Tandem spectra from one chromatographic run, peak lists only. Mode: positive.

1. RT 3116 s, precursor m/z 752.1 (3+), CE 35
strong (>30%): 1975.3 1924.3 1069.5 1013.2 1012.6 713.3
medium (5-30%): 1993.8 1988.3 1985.5 1969.8 1967.9 1965.3 1962.8 1962.0 1956.8 1938.3 1931.3 1929.8 1923.0 1917.3 1898.1 907.8 675.6
weak (<5%): 1991.9 1983.2 1979.4 1871.3 1866.5

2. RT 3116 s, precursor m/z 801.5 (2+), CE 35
strong (>30%): 1260.8 1052.8 735.9
medium (5-30%): 1261.8 1165.7 1053.8 996.8 995.7 960.7 959.6 921.8 782.7 736.6 721.9 681.6 643.3 631.1 607.4 583.6 550.2 522.3 437.1 342.2
weak (<5%): 1034.2 1016.4 784.0 686.6 679.4

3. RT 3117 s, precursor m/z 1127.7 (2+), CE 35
strong (>30%): 1999.7 1973.3 1965.9 1953.6 1941.2 1936.8 1934.1 1815.0 1462.1 1461.0 1152.8 1151.7 1103.6 1070.1 1069.4 1013.0
medium (5-30%): 1994.4 1955.5 1950.8 1913.6 1513.7 1357.7 1266.0 1104.6 1094.9 1013.7 899.9 898.6

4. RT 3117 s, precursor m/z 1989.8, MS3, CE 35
strong (>30%): 1978.1 1977.3 1961.1 1960.3 1955.5 1951.4 1943.3 1931.4 1912.6
medium (5-30%): 1989.9 1986.7 1980.7 1973.7 1970.3 1965.0 1963.9 1963.2 1952.8 1946.5 1940.7 1936.1 1927.3 1886.0 1873.0 1850.7 1838.5 1816.7 1796.9

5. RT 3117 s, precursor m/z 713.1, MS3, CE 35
strong (>30%): 675.3 638.1 628.4 605.2 518.1 433.0
medium (5-30%): 710.6

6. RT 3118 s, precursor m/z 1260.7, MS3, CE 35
strong (>30%): 1232.7
medium (5-30%): 992.9 959.5 941.8
weak (<5%): 1021.0 729.5 358.8

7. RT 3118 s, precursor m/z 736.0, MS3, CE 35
strong (>30%): 679.5 668.1 615.9 437.3 430.2
medium (5-30%): 722.2 713.3 712.6 711.2 607.4 527.5 518.0 512.2 484.5 451.5 427.4

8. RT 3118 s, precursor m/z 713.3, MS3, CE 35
strong (>30%): 675.4 289.0
medium (5-30%): 690.6 666.1 638.2 625.6 596.0 552.7
weak (<5%): 676.2 512.5 261.2

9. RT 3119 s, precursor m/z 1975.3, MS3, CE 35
strong (>30%): 1971.2 1965.7 1955.7 1912.4
medium (5-30%): 1975.7 1972.5 1969.2 1965.0 1960.2 1948.8 1947.3 1946.1 1942.0 1941.3 1940.6 1935.9 1922.6 1904.6 1871.9 1864.6 1822.6
weak (<5%): 1959.4 1953.6 1952.8 1944.7 1919.0 1898.3 1827.9

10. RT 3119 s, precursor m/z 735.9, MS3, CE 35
strong (>30%): 722.0 679.6 668.8 631.0 572.5 521.4 517.9 512.3
medium (5-30%): 729.2 640.6 550.4 484.3 437.2 363.7 210.7

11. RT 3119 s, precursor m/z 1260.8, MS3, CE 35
strong (>30%): 1232.7
medium (5-30%): 1020.6
weak (<5%): 1242.8 1216.7 960.0 711.6 695.6 637.6

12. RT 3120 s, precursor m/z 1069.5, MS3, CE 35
strong (>30%): 1055.2 1020.5 1013.2 1004.8 1003.8 990.4 976.4 914.8 859.1 803.2 674.2
medium (5-30%): 1049.7 1034.6 1012.5 977.5 919.6 862.0 848.9 801.1 779.0 764.8 755.5 712.7 672.9 650.6 376.1 329.9
weak (<5%): 1003.1

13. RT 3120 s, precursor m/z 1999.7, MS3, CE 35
strong (>30%): 1990.1 1947.4
medium (5-30%): 1994.2 1991.4 1989.0 1987.2 1983.3 1982.1 1974.9 1966.4 1956.3 1953.5 1943.6 1940.1 1917.8 1912.9
weak (<5%): 1998.1 1984.4 1969.2 1945.6 1926.9 1905.4

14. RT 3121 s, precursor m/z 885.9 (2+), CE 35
strong (>30%): 1646.1 1561.9 1308.2 1276.0 1253.5 1057.3 986.4 982.8 951.9 874.2 867.4 863.9 848.9 842.6 825.8 784.0 775.5 755.5
medium (5-30%): 1771.0 1696.6 1147.9 1124.8 1070.9 849.5 710.9 691.5 594.6 584.4

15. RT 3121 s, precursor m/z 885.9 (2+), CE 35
strong (>30%): 1379.2
medium (5-30%): 1380.3 1308.3 1237.3 1108.4 1051.4 904.2 867.5 820.4 791.3 720.4 392.3
weak (<5%): 663.5 463.4

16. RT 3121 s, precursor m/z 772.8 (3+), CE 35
strong (>30%): 1988.5 1986.4 1984.3 1981.7 1977.4 1968.4 1966.4 1962.2 1946.4 1900.4 1861.5 1259.7 723.1 630.4
medium (5-30%): 1994.3 1979.7 1978.3 1976.7 1974.3 1959.1 1958.1 1952.7 1934.1 1894.4 1803.3 1084.2 1057.6 580.9

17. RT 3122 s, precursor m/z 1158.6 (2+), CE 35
strong (>30%): 1993.1 1992.2 1991.6 1984.8 1983.8 1931.7 1920.9 1916.0 1259.6 1057.5
medium (5-30%): 1994.4 1990.7 1989.2 1986.3 1975.4 1973.3 1964.9 1963.1 1960.2 1957.3 1938.6 1929.5 1902.4 1881.4 1815.5 1713.7 1271.5 1135.2

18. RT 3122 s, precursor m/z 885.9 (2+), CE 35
strong (>30%): 1380.4 1309.3
medium (5-30%): 1379.4 1308.4 1238.2 1237.3 1109.5 1108.8 1052.3 1051.4 981.4 905.3 904.4 868.5 867.6 850.7 820.8 811.8 791.2 721.3 463.4 392.4
weak (<5%): 1234.4 1033.3 792.1 702.6 589.2 534.5

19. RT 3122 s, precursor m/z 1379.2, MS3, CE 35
strong (>30%): 1147.0 956.1 553.5

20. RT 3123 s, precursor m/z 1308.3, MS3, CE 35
strong (>30%): 978.4

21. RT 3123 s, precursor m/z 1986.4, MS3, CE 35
strong (>30%): 1986.4 1884.0
medium (5-30%): 1983.8 1982.1 1978.2 1974.6 1972.6 1968.7 1958.4 1957.2 1945.3 1942.7 1935.1 1928.7 1926.4 1920.6 1914.4 1907.5 1901.2 1895.8 1881.0 1877.4 1875.5 1871.1 1869.3 1866.0
weak (<5%): 1904.0 1838.9

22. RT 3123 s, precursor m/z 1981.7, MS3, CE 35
strong (>30%): 1970.5 1944.9
medium (5-30%): 1978.9 1973.1 1967.1 1963.7 1961.7 1959.4 1956.4 1954.8 1951.1 1949.2 1947.0 1938.9 1931.6 1923.4 1915.4 1914.6 1850.4 1846.1 1845.4 1795.8 1724.7
weak (<5%): 1972.3 1962.4 1952.5 1906.0 1891.8

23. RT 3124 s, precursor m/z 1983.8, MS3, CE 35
strong (>30%): 1983.6 1966.3 1944.0
medium (5-30%): 1980.2 1979.6 1975.1 1973.3 1965.4 1964.3 1962.7 1961.2 1959.1 1956.4 1942.1 1936.3 1935.6 1931.2 1910.7 1908.2 1905.8 1885.0 1878.2 1857.4 1854.2 1846.9 1819.5
weak (<5%): 1899.4 1893.6

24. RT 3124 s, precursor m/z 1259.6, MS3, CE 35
strong (>30%): 1241.7 1225.6 1215.4 762.1 733.4 620.7 492.4
medium (5-30%): 1032.9

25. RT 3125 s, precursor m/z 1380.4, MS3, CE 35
strong (>30%): 1376.8 733.5 450.3

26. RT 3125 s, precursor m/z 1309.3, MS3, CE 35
strong (>30%): 904.5
medium (5-30%): 1001.4 574.9

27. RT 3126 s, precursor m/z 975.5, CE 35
strong (>30%): 957.8 953.3 929.4 919.1 914.8 905.0 853.1 813.5 744.9 651.0 615.5 597.4 579.2 457.1 439.9
medium (5-30%): 910.3 894.9 730.2 690.8 632.6 599.5 563.4 474.7 460.6 411.3 409.2
weak (<5%): 397.6 381.0

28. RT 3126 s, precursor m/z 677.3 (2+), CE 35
strong (>30%): 798.2 766.8 743.1 720.7 709.8 643.8 627.4 619.4 593.0 518.3 515.6 497.5
medium (5-30%): 1107.0 970.6 944.5 895.7 863.0 836.2 826.5 787.7 785.7 739.1 659.1 637.4 545.5 534.3 458.4 351.3

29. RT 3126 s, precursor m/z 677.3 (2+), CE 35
strong (>30%): 737.1 645.3
medium (5-30%): 728.6 660.9 626.9 599.1 515.7 506.3 312.5
weak (<5%): 975.2

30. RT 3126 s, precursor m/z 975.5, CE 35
strong (>30%): 959.3 904.8 615.3 597.4 474.9 457.2 439.3
medium (5-30%): 945.1 941.7 932.8 887.6 873.5 818.9 814.4 813.3 812.7 788.8 637.2 634.0 633.2 580.1 543.1 501.5 483.0 440.3 421.3 404.8 351.6

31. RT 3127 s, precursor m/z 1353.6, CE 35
strong (>30%): 1301.1 1288.3
medium (5-30%): 1192.8 817.4 568.8

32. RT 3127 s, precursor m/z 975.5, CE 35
strong (>30%): 964.6 950.7 615.2 457.3
medium (5-30%): 963.6 961.2 959.7 956.4 954.6 946.2 943.1 939.6 931.7 928.6 904.2 862.4 861.6 812.9 651.6 632.7 597.2 588.5 579.5 439.3 423.4 421.5 419.7 351.2

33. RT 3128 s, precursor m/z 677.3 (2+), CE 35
strong (>30%): 839.4 814.7 751.4 722.7 642.6 607.6 470.9
medium (5-30%): 1021.7 1012.0 950.1 874.3 762.8 653.0 615.8 613.5 515.5 441.3 373.1

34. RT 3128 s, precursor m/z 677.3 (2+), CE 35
strong (>30%): 975.2 659.3 516.5 515.3 499.6
medium (5-30%): 966.6 892.7 884.5 870.0 810.0 778.2 771.5 764.4 742.6 720.4 709.5 656.0 643.3 641.4 615.2 575.3 569.6 519.0 497.4 470.3 440.4 393.3 367.4

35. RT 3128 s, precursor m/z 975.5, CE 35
strong (>30%): 960.2 957.9 956.9 951.1 944.1 938.8 932.2 925.4 919.6 905.6 633.1 616.6 615.3 457.3 439.4
medium (5-30%): 955.9 953.4 890.5 834.9 829.9 814.0 812.8 652.1 637.5 504.4 458.5 421.5 393.0

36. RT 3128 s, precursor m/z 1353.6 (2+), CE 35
strong (>30%): 1980.1 1963.8 1955.9 1903.5
medium (5-30%): 1997.2 1996.2 1995.0 1987.3 1984.1 1983.1 1981.0 1977.5 1975.4 1973.2 1969.8 1965.4 1962.6 1959.9 1958.9 1957.5 1956.6 1953.5 1943.4 1942.6 1941.6 1922.1 1873.3 1773.0

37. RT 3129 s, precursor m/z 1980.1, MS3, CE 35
strong (>30%): 1976.6 1972.1 1939.6 1931.7 1896.6 1893.2
medium (5-30%): 1967.6 1962.8 1960.8 1960.0 1955.4 1952.4 1951.0 1936.8 1935.7 1932.7 1930.9 1929.4 1928.3 1925.7 1922.4 1914.6 1908.5 1887.8 1878.1 1870.5 1865.7 1802.2

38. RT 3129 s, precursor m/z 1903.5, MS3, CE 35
strong (>30%): 1901.8 1891.4 1858.4 1851.2
medium (5-30%): 1899.7 1896.5 1893.2 1885.0 1883.8 1872.4 1864.3 1854.1 1849.1 1810.8 1779.3
weak (<5%): 1868.3 1865.5 1846.9 1830.0 1813.1 1796.1 1767.3 1600.5

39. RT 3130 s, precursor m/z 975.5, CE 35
strong (>30%): 963.6 956.5 951.6 950.9 950.0 943.5 938.0 928.7 871.5 633.1 615.4 457.3
medium (5-30%): 954.7 953.4 947.4 946.3 942.3 940.0 938.8 930.9 885.6 813.0 809.4 743.4 597.3 482.9 439.4 319.0

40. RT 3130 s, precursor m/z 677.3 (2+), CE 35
strong (>30%): 1292.2 925.5 903.7 900.2 847.9 806.1 805.3 752.0 749.3 668.3 667.4 659.5 545.4 535.5 514.7 499.6 461.4 339.6 247.1
medium (5-30%): 443.7 429.0 368.2

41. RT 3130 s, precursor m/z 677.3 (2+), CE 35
strong (>30%): 1205.0 975.4 932.9 922.5 909.4 893.9 871.1 865.5 853.3 781.1 768.6 734.2 658.9 655.1 651.5 639.5 633.0 588.4 515.3 500.8 423.8 383.2
medium (5-30%): 841.7 813.5 497.6 443.4 429.2 347.3

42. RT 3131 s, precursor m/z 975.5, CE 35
strong (>30%): 813.3 633.1 615.3 457.4 439.5
medium (5-30%): 966.9 961.1 959.9 957.4 931.4 900.5 868.7 812.6 780.2 651.0 616.4 597.3 500.9 458.5 421.4
weak (<5%): 932.5 927.4 814.3 587.2 579.3 487.2 483.0 409.3

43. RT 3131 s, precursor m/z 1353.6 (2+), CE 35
strong (>30%): 1999.4 1962.4 1883.5
medium (5-30%): 1998.2 1996.8 1993.9 1990.4 1988.1 1976.1 1973.5 1972.6 1970.3 1968.6 1959.2 1958.0 1954.6 1952.6 1948.0 1944.5 1940.2 1935.8 1933.1 1927.7 1921.6 1913.2 1865.1 1826.5 1774.5

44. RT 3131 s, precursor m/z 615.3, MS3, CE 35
strong (>30%): 597.7 439.1 379.3 273.4 171.5 157.4
medium (5-30%): 421.0 364.8 303.1 181.9

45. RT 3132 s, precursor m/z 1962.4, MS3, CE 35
strong (>30%): 1962.1 1951.9 1951.2 1944.2
medium (5-30%): 1960.0 1957.8 1956.9 1953.0 1950.0 1942.1 1937.9 1936.2 1928.2 1926.8 1925.4 1922.1 1920.5 1919.4 1902.3 1878.4 1873.7 1869.1 1846.4 1840.4 1780.8 1745.9
weak (<5%): 1930.7 1911.3

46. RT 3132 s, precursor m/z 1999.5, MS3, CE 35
strong (>30%): 1996.1 1995.5 1992.1 1983.9 1968.0 1960.7 1957.7 1949.6 1878.4 1872.3
medium (5-30%): 1993.6 1992.9 1985.2 1982.5 1980.4 1979.2 1977.9 1975.3 1965.3 1962.6 1954.3 1953.2 1948.6 1943.7 1922.2 1920.3 1894.7 1884.1

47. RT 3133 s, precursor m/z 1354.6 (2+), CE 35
strong (>30%): 1988.9 1982.4 1981.4 1980.0 1959.7 1948.2 1942.3 1933.7
medium (5-30%): 1996.1 1992.2 1990.6 1987.0 1986.0 1973.1 1971.5 1970.3 1958.9 1957.7 1953.3 1945.7 1938.4 1937.0 1934.5 1926.6 1917.7 1908.8 1872.1 1848.2

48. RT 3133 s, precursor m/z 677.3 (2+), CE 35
strong (>30%): 1141.4 976.3 700.3 540.4 351.4 265.5
medium (5-30%): 914.7 902.0 816.2 815.4 807.2 691.4 612.3 599.8 515.7 183.1

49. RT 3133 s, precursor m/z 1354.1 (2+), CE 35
strong (>30%): 1991.4
medium (5-30%): 1999.8 1998.9 1990.0 1982.0 1977.5 1969.7 1956.1 1948.0 1933.2 1923.9 1915.3 1902.8 1899.9
weak (<5%): 1987.4 1976.5 1967.5 1949.7 1935.1 1868.8 1830.7 1825.8 1810.7

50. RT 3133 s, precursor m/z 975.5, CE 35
strong (>30%): 965.5 960.6 831.4 678.6 653.5 635.3 633.0 617.7 616.1 598.4 457.3 440.3 321.1
medium (5-30%): 959.2 920.8 838.5 815.7 799.0 690.6 657.3 634.1 561.4 471.3 459.4 458.3 439.0 403.5 321.9

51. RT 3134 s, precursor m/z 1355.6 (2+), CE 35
strong (>30%): 1997.1 1991.4 1956.0 1939.8
medium (5-30%): 1995.7 1992.3 1989.5 1988.5 1987.2 1986.3 1983.0 1980.3 1975.3 1962.5 1955.1 1951.0 1922.5 1917.6 1902.7 1900.6 1846.9 1842.0 1831.9
weak (<5%): 1993.1 1973.3 1871.7 1582.1 1185.7

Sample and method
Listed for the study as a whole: food metagenome, blank sample
Acquired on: LTQ-FT (Thermo Fisher Scientific)
Run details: organism: food metagenome; food: Pork hum
Dataset: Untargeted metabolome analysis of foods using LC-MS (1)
